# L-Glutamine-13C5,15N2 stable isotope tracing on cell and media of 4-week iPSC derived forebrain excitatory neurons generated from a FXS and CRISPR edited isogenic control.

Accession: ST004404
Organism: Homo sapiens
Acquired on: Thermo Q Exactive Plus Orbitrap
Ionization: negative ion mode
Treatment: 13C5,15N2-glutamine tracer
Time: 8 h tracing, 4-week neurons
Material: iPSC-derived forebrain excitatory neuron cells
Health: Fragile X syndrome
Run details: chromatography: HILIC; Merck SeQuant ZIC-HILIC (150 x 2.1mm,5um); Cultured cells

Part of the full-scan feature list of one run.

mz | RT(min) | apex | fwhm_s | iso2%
216.052 | 6.36 | 6.5e4 | 6 | -
276.109 | 6.36 | 6.4e4 | 10 | -
139.061 | 6.36 | 5.9e4 | 6 | -
170.071 | 6.36 | 5.6e4 | 6 | -
215.057 | 6.36 | 5.5e4 | 35 | -
352.065 | 6.39 | 3.5e5 | 13 | -
121.087 | 6.39 | 2.6e5 | 14 | -
117.019 | 6.39 | 2.5e5 | 14 | -
124.970 | 6.39 | 2.2e5 | 72 | -
117.068 | 6.39 | 2.0e5 | 16 | -
208.934 | 6.39 | 1.4e5 | 17 | -
290.037 | 6.39 | 1.3e5 | 16 | -
153.030 | 6.39 | 1.1e5 | 13 | -
146.046 | 6.39 | 1.0e5 | 9 | -
258.921 | 6.39 | 9.4e4 | 32 | -
158.054 | 6.39 | 9.0e4 | 14 | -
84.027 | 6.39 | 8.6e4 | 19 | -
152.082 | 6.39 | 8.1e4 | 37 | -
206.046 | 6.39 | 8.0e4 | 26 | -
77.968 | 6.39 | 7.2e4 | 43 | -
135.038 | 6.39 | 6.6e4 | 9 | -
126.904 | 6.39 | 6.5e4 | 16 | -
146.081 | 6.39 | 6.4e4 | 14 | -
137.054 | 6.39 | 6.3e4 | 16 | -
168.041 | 6.39 | 6.1e4 | 9 | -
178.073 | 6.39 | 6.0e4 | 10 | -
217.084 | 6.39 | 6.0e4 | 14 | -
195.067 | 6.39 | 5.9e4 | 7 | -
107.060 | 6.39 | 5.8e4 | 6 | -
136.039 | 6.39 | 5.6e4 | 9 | -
182.056 | 6.39 | 5.6e4 | 6 | -
235.121 | 6.41 | 2.4e5 | 70 | -
173.957 | 6.41 | 2.2e5 | 34 | -
79.029 | 6.41 | 1.2e5 | 6 | -
174.061 | 6.41 | 8.6e4 | 14 | -
134.972 | 6.41 | 8.5e4 | 14 | -
109.003 | 6.41 | 7.0e4 | 6 | -
160.070 | 6.41 | 6.4e4 | 16 | -
155.946 | 6.41 | 6.3e4 | 17 | -
214.054 | 6.41 | 5.8e4 | 6 | -
